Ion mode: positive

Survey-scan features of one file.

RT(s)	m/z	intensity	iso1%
483	100.515	1.6e1	-
484	141.966	4.8e1	-
484	172.000	1.7e1	-
485	223.989	6.9e0	-
485	128.956	5.3e1	-
485	112.521	1.2e1	-
486	186.959	3.8e1	-
486	156.972	1.2e1	-
486	113.019	7.1e0	-
486	115.971	1.7e1	-
486	184.980	1.3e1	-
487	112.969	1.7e1	-
488	130.011	1.9e1	-
488	100.512	1.8e1	-
488	182.983	1.5e1	-
489	154.995	1.9e1	-
489	141.964	4.7e1	-
489	139.992	1.9e1	-
491	143.046	6.9e0	-
491	128.958	4.9e1	-
492	117.963	9.8e0	-
493	111.988	2.3e1	-
495	115.974	1.3e1	-
495	128.955	4.9e1	-
495	143.955	1.3e1	-
495	114.972	1.1e1	-
496	186.957	4.5e1	-
496	100.514	1.9e1	-
496	193.160	1.2e1	-
497	159.965	1.2e1	-
498	100.518	1.6e1	-
498	169.972	1.3e1	-
499	258.880	1.2e1	-
499	171.991	9.1e0	-
499	114.979	1.1e1	-
499	229.189	6.9e0	-
500	175.151	9.1e0	-
500	100.513	1.8e1	-
501	139.997	1.7e1	-
501	145.938	1.2e1	-
501	111.523	8.1e0	-
502	154.991	1.7e1	-
502	100.017	1.5e1	-
503	186.957	5.4e1	-
503	117.964	1.1e1	-
504	158.003	3.6e1	-
504	199.989	7.1e0	-
506	171.992	1.3e1	-
507	141.961	4.5e1	-
507	112.965	1.5e1	-
509	141.000	8.1e0	-
510	130.971	5.8e1	-
510	159.965	1.7e1	-
510	258.884	1.2e1	-
510	113.016	8.1e0	-
510	126.966	7.1e0	-
511	139.987	2.0e1	-
511	241.883	1.4e1	-
511	111.990	2.7e1	-
511	143.045	8.8e0	-
512	186.957	4.6e1	7
513	141.002	9.1e0	-
514	143.974	6.6e0	-
515	130.013	1.7e1	-
516	110.025	3.1e1	-
516	159.969	1.4e1	-
516	113.023	1.0e1	-
518	100.515	1.9e1	-
518	159.973	1.6e1	-
519	169.979	1.4e1	-
519	116.985	7.1e0	-
521	102.017	1.5e1	-
522	186.953	5.1e1	-
522	241.881	1.6e1	-
522	112.966	1.3e1	-
523	111.524	1.9e1	-
523	116.980	7.1e0	-
524	110.025	2.9e1	-
524	159.974	1.4e1	-
524	112.523	1.1e1	-
525	102.021	1.9e1	-
525	100.014	9.1e0	-
525	112.961	1.2e1	-
525	114.973	9.1e0	-
526	130.012	1.5e1	-
526	100.512	1.7e1	-
526	111.986	1.6e1	-
527	143.967	1.4e1	-
527	156.965	1.1e1	-
528	112.959	1.1e1	-
529	128.957	5.6e1	-
529	112.518	1.2e1	-
530	100.021	8.3e0	-
531	334.216	1.8e1	-
532	130.012	1.9e1	-
532	141.964	4.8e1	-
532	112.963	1.6e1	-
533	184.981	2.0e1	-
534	117.963	1.3e1	-
534	243.871	6.4e0	-
534	130.972	5.8e1	-
534	275.197	1.5e1	-
535	139.990	1.6e1	-
535	186.955	4.4e1	-
536	182.984	1.8e1	-
536	110.026	2.4e1	-
536	100.515	2.0e1	-
537	169.984	1.4e1	-
537	258.877	1.2e1	-
537	143.047	8.9e0	-
537	199.987	7.1e0	-
538	297.233	1.6e1	-
538	102.017	1.6e1	-
538	159.963	1.2e1	-
538	114.971	9.3e0	-
540	110.022	3.0e1	-
540	355.225	1.1e1	-
540	111.525	1.4e1	-
540	171.992	1.4e1	-
541	147.971	8.1e0	-
541	113.024	1.2e1	-
541	102.020	1.1e1	-
541	100.018	8.1e0	-
542	128.957	4.7e1	-
542	149.020	9.1e0	-
542	102.094	7.1e0	-
543	139.992	2.1e1	-
543	154.995	1.6e1	-
544	474.219	3.2e1	-
544	105.076	4.6e1	-
544	121.072	3.3e1	-
544	169.981	1.6e1	-
544	102.016	1.5e1	-
545	404.186	3.1e1	-
545	121.068	2.8e1	-
545	466.194	2.0e1	-
545	297.240	1.0e1	-
545	186.959	4.5e1	-
546	130.969	5.1e1	-
546	100.515	1.9e1	-
546	114.973	1.0e1	-
546	489.222	7.1e0	-
547	112.960	1.1e1	-
547	141.961	4.0e1	-
549	169.977	1.4e1	-
549	143.962	9.3e0	-
549	110.024	3.0e1	-
550	281.095	1.1e1	-
550	130.014	1.9e1	-
550	102.099	7.1e0	-
552	410.141	1.8e1	-
552	159.965	9.5e0	-
552	111.524	1.6e1	-
552	267.114	1.4e1	-
552	149.023	8.1e0	-
553	128.958	4.7e1	-
554	102.020	1.4e1	-
554	115.977	1.5e1	-
555	186.958	3.9e1	-
555	143.961	1.0e1	-
555	112.959	8.8e0	-
556	113.019	9.1e0	-
556	179.109	9.1e0	-
557	100.018	7.1e0	-
558	102.023	1.6e1	-
558	142.966	7.1e0	-
558	139.991	2.4e1	-
558	130.015	1.9e1	-
558	142.989	7.1e0	-
559	113.969	6.1e1	-
559	171.994	1.4e1	-
559	128.955	4.7e1	-
560	114.978	1.0e1	-
560	130.011	2.0e1	-
560	184.984	1.7e1	-
561	141.963	3.8e1	-
561	116.980	8.1e0	-
562	158.005	3.6e1	-
562	113.020	1.3e1	-
562	112.522	1.3e1	-
562	186.959	4.4e1	-
562	143.963	1.6e1	-
564	112.969	1.3e1	-
564	112.021	5.1e1	-
564	100.514	2.1e1	-
564	115.969	1.6e1	-
564	102.016	8.1e0	-
565	110.026	2.6e1	-
566	143.958	1.6e1	-
566	115.973	1.8e1	-
566	111.523	1.4e1	-
567	156.968	1.3e1	-
570	141.965	4.6e1	-
570	199.979	7.1e0	-
570	159.970	2.2e1	-
571	112.521	9.1e0	-
571	115.970	2.0e1	-
573	143.041	8.1e0	-
574	128.958	4.2e1	-
574	130.972	4.9e1	-
